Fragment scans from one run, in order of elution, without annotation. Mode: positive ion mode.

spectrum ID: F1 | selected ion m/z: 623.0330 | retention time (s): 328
mass  rel_int
623.031  1000
540.007  964
477.989  424
558.014  322
475.994  249
415.975  209
455.989  202
393.970  199
413.976  164
541.014  126
END

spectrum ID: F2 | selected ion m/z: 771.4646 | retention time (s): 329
mass  rel_int
383.331  1000
365.319  895
517.295  611
366.323  373
237.149  361
463.294  233
384.336  231
481.294  216
255.211  190
462.264  190
END

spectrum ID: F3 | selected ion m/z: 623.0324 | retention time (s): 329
mass  rel_int
540.005  1000
623.032  909
477.986  385
558.013  341
393.968  256
475.992  248
455.987  245
331.956  177
413.973  138
415.974  118
END

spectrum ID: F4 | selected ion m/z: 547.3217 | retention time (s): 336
mass  rel_int
291.157  1000
279.155  592
292.161  219
280.157  96
293.163  48
331.137  38
281.149  31
END

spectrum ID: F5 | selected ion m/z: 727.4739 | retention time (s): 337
mass  rel_int
471.307  1000
472.307  265
473.320  113
445.289  95
407.285  39
446.295  36
END

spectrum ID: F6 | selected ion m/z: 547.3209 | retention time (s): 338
mass  rel_int
291.156  1000
279.155  508
292.157  203
280.158  140
279.119  136
277.141  90
293.165  90
293.140  77
145.097  68
515.215  66
END

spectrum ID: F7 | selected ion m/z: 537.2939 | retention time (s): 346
mass  rel_int
477.275  1000
478.279  400
341.147  396
353.150  235
324.125  233
336.124  118
354.152  88
342.146  83
148.006  77
479.284  73
END

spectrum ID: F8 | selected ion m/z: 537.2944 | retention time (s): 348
mass  rel_int
477.273  1000
341.147  628
478.271  415
353.154  289
324.119  276
336.120  204
148.006  190
479.271  177
325.123  139
502.241  134
END

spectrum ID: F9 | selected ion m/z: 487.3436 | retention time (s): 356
mass  rel_int
487.339  1000
279.162  155
233.146  152
485.321  123
485.249  110
277.094  78
119.086  73
107.087  70
471.234  67
294.206  59
END

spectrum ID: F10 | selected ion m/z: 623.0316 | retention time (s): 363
mass  rel_int
623.032  1000
540.005  915
477.989  413
558.019  389
475.993  263
393.973  250
455.989  225
331.955  165
541.008  117
413.979  112
END

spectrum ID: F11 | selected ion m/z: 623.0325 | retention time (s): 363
mass  rel_int
540.002  1000
623.033  951
477.991  395
558.016  347
455.988  328
475.991  229
393.969  211
413.974  199
331.957  155
415.975  155
END

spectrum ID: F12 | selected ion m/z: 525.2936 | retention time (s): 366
mass  rel_int
451.255  1000
452.264  383
434.236  322
434.195  155
184.072  118
435.245  112
507.296  89
372.233  77
255.118  67
467.274  66
END

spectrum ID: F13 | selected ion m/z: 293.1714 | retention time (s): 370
mass  rel_int
246.185  1000
247.184  152
190.162  102
274.180  57
134.076  38
166.025  33
121.089  32
133.058  31
END

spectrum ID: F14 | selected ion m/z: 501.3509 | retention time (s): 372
mass  rel_int
501.352  1000
293.172  159
184.076  77
405.319  65
262.157  60
458.227  59
403.271  56
201.166  53
176.151  51
241.200  49
END

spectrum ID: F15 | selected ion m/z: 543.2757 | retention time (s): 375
mass  rel_int
543.272  1000
126.944  240
303.191  75
109.094  66
277.110  64
317.133  64
259.183  63
408.215  61
353.178  60
479.313  58
END

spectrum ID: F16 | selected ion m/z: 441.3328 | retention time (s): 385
mass  rel_int
441.327  1000
439.312  197
439.273  71
177.128  61
366.334  60
413.188  60
134.999  52
373.181  49
135.116  48
177.046  46
END

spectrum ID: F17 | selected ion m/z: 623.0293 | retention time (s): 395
mass  rel_int
540.006  1000
623.028  796
477.985  394
558.015  304
455.982  237
475.992  235
393.967  228
415.969  186
331.956  151
413.968  114
END

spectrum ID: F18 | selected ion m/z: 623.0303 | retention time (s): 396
mass  rel_int
540.005  1000
623.030  915
477.987  506
558.019  415
393.969  240
475.992  234
413.979  216
455.986  197
541.010  175
415.973  157
END

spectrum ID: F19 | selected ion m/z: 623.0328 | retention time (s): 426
mass  rel_int
540.004  1000
623.034  801
477.988  318
475.993  315
558.016  308
393.974  181
455.981  180
413.973  157
415.970  144
541.006  143
END

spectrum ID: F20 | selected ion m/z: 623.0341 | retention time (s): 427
mass  rel_int
623.030  1000
540.003  998
477.988  402
558.012  302
393.970  299
455.990  288
475.992  283
415.973  191
351.960  167
331.954  164
END

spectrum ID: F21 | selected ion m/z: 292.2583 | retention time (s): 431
mass  rel_int
136.075  1000
132.079  650
274.264  641
180.114  615
192.140  598
175.087  590
290.240  581
END

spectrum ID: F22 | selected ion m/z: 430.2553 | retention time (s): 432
mass  rel_int
412.247  1000
248.166  478
413.250  194
330.170  150
249.176  147
430.249  72
146.100  68
136.037  68
356.171  67
389.217  47
END

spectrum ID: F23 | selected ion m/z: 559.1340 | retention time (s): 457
mass  rel_int
559.138  1000
216.917  59
457.249  58
311.259  51
557.369  51
222.947  49
244.982  47
217.118  43
END

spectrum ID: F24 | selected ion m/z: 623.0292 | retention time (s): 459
mass  rel_int
540.007  1000
623.035  724
477.994  343
393.972  283
558.011  257
475.989  249
455.981  198
413.973  198
331.955  164
540.992  127
END

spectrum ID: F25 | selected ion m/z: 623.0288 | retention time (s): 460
mass  rel_int
540.006  1000
623.031  732
477.990  382
558.016  301
393.973  269
475.995  242
455.986  225
413.975  165
541.009  135
331.953  131
END

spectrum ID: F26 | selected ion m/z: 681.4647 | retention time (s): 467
mass  rel_int
681.473  1000
439.317  146
226.955  112
135.004  93
190.928  81
622.051  71
637.473  54
383.286  54
639.084  50
125.000  50
END

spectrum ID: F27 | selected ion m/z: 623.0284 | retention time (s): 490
mass  rel_int
540.008  1000
623.026  816
558.018  388
477.989  328
455.986  320
393.970  216
331.953  189
475.982  153
541.004  147
289.938  141
END

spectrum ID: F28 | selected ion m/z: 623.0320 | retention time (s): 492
mass  rel_int
540.000  1000
623.032  971
477.983  519
558.015  388
393.966  322
455.991  317
475.990  243
415.967  190
413.956  175
540.998  164
END

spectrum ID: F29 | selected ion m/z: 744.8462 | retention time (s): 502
mass  rel_int
200.953  1000
184.075  687
336.926  320
226.955  167
472.907  91
158.964  83
135.006  77
270.973  77
252.878  63
268.946  61
END

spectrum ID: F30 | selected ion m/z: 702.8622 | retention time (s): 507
mass  rel_int
184.072  1000
226.954  793
158.967  246
226.875  101
226.921  90
294.863  68
184.893  61
184.023  58
291.872  56
644.025  54
END

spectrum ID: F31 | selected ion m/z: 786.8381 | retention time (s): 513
mass  rel_int
184.074  1000
310.922  156
200.954  143
226.948  117
158.968  108
242.942  99
174.954  69
378.913  69
185.072  68
184.010  59
END

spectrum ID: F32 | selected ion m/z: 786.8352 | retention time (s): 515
mass  rel_int
184.073  1000
310.927  123
242.936  106
200.953  105
378.909  104
174.954  63
446.893  47
226.949  44
185.082  34
END

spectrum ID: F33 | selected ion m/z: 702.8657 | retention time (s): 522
mass  rel_int
226.952  1000
184.076  664
158.964  307
200.955  288
362.925  171
226.886  137
362.859  131
216.913  121
430.839  120
265.274  113
END

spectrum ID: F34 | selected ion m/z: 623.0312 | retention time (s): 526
mass  rel_int
623.031  1000
540.006  980
477.980  323
558.008  310
455.982  269
393.971  257
475.980  200
226.942  187
216.930  173
559.010  141
END

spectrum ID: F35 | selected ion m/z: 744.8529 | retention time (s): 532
mass  rel_int
200.953  1000
336.927  235
226.957  133
158.966  119
184.078  108
472.901  104
472.817  69
106.965  58
270.984  57
135.006  54
END

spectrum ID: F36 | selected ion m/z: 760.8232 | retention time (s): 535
mass  rel_int
226.951  1000
216.918  342
200.955  215
158.962  201
352.889  142
184.060  115
352.831  110
218.920  102
284.814  80
362.932  80
END

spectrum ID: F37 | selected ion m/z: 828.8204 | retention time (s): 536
mass  rel_int
226.952  1000
216.923  282
158.963  232
200.947  185
420.890  140
422.886  128
218.925  120
352.902  115
184.075  114
354.905  95
END

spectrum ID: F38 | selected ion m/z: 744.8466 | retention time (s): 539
mass  rel_int
200.954  1000
336.924  247
226.950  184
184.068  109
404.912  99
158.959  94
218.924  75
404.885  74
336.872  65
134.998  57
END

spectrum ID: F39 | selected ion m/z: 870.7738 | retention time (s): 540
mass  rel_int
226.952  1000
200.950  342
158.966  161
336.926  146
462.876  144
294.922  135
326.903  114
270.976  106
362.925  103
394.902  101
END

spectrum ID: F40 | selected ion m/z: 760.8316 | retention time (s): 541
mass  rel_int
226.952  1000
216.927  577
158.966  233
200.950  210
218.917  138
422.887  126
352.892  108
420.904  104
388.849  90
228.963  87
END

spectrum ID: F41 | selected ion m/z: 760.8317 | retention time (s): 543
mass  rel_int
226.952  1000
216.920  394
200.950  313
158.963  239
352.899  152
218.922  129
352.799  122
420.892  118
184.069  99
135.003  90
END

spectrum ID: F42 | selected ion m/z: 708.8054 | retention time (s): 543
mass  rel_int
200.952  1000
226.952  432
336.932  388
158.966  197
216.925  123
368.890  122
404.891  122
270.972  98
310.934  95
294.941  93
END

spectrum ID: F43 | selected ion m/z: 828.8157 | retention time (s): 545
mass  rel_int
226.952  1000
352.901  382
158.965  361
200.955  254
216.929  202
218.918  147
362.928  130
184.077  117
284.908  100
420.874  96
END

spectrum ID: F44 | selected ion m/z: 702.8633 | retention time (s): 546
mass  rel_int
226.949  1000
158.963  194
200.952  191
430.917  92
216.917  88
226.895  88
362.925  79
362.857  53
499.374  46
227.948  37
END

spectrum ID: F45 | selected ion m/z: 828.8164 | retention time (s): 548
mass  rel_int
226.950  1000
216.926  480
352.906  381
420.878  224
200.955  224
158.967  188
218.927  160
336.930  126
354.896  114
216.877  107
END

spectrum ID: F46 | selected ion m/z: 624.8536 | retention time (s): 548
mass  rel_int
622.030  1000
623.027  238
226.948  169
540.006  152
216.918  124
200.952  75
475.985  67
158.968  66
558.012  62
621.912  43
END

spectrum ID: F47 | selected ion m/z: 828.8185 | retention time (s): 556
mass  rel_int
226.950  1000
200.954  394
216.927  287
218.919  266
158.960  196
352.900  178
420.879  167
422.880  164
378.912  111
336.929  103
END

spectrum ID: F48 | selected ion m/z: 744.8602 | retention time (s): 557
mass  rel_int
200.955  1000
336.927  265
226.949  152
404.914  123
270.979  100
158.959  74
135.005  56
216.932  50
201.963  46
336.877  42
END

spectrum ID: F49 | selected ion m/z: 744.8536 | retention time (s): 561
mass  rel_int
200.953  1000
336.923  220
226.951  191
404.911  87
270.985  71
158.968  63
472.894  44
162.058  36
202.958  36
294.930  35
END

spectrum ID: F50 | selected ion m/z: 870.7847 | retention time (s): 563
mass  rel_int
226.951  1000
200.952  475
158.965  139
430.912  110
216.926  99
336.925  85
158.942  78
326.876  73
270.978  72
328.907  71
END

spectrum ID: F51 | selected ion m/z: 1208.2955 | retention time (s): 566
mass  rel_int
1208.294  1000
226.947  884
430.911  327
158.968  276
362.930  252
336.926  180
598.843  148
270.968  144
566.896  135
634.867  112
END

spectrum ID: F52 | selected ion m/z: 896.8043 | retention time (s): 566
mass  rel_int
226.952  1000
216.923  597
200.953  367
158.969  259
362.921  247
420.880  217
218.913  195
352.907  187
294.940  150
354.880  134
END

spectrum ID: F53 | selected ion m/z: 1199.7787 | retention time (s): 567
mass  rel_int
1199.780  1000
226.952  544
158.965  98
362.915  77
270.972  73
420.892  67
355.061  62
632.822  60
556.851  60
488.883  59
END

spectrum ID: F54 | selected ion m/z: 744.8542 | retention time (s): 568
mass  rel_int
200.955  1000
336.932  289
270.978  179
226.950  155
158.964  64
404.916  62
216.931  58
218.918  54
135.006  52
243.948  42
END

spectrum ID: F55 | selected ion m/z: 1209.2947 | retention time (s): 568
mass  rel_int
1209.297  1000
1207.299  717
226.951  576
430.917  206
158.967  188
294.940  150
498.896  148
702.861  123
216.922  104
362.943  104
END

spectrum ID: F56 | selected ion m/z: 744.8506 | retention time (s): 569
mass  rel_int
200.953  1000
336.924  261
226.952  207
135.002  123
270.977  95
158.970  90
404.923  74
472.903  55
354.956  39
337.928  38
END

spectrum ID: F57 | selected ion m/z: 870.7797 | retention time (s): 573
mass  rel_int
226.951  1000
200.955  364
158.971  197
362.924  180
336.930  161
462.866  155
326.887  152
294.941  96
270.975  91
430.916  81
END

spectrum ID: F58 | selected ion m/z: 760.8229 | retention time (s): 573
mass  rel_int
226.952  1000
216.924  572
158.963  284
200.953  281
420.880  151
218.920  128
362.927  109
352.901  102
294.938  100
352.852  79
END

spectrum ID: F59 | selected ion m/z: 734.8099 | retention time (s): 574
mass  rel_int
226.950  1000
200.949  278
158.966  184
270.985  62
294.935  57
326.898  52
336.929  50
366.888  42
378.924  37
390.923  36
END

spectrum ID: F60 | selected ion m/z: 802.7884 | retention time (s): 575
mass  rel_int
226.952  1000
200.954  462
158.967  294
362.923  180
135.007  177
270.984  169
336.925  159
430.903  146
328.900  115
294.941  109
END

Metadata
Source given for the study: animalia
MS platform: maXis
Preparation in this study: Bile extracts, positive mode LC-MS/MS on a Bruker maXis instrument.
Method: positive mode LC-MS/MS, maXis
Material: bile
Project: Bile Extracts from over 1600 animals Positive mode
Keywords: Bile Acids, Animals, Bile Salts
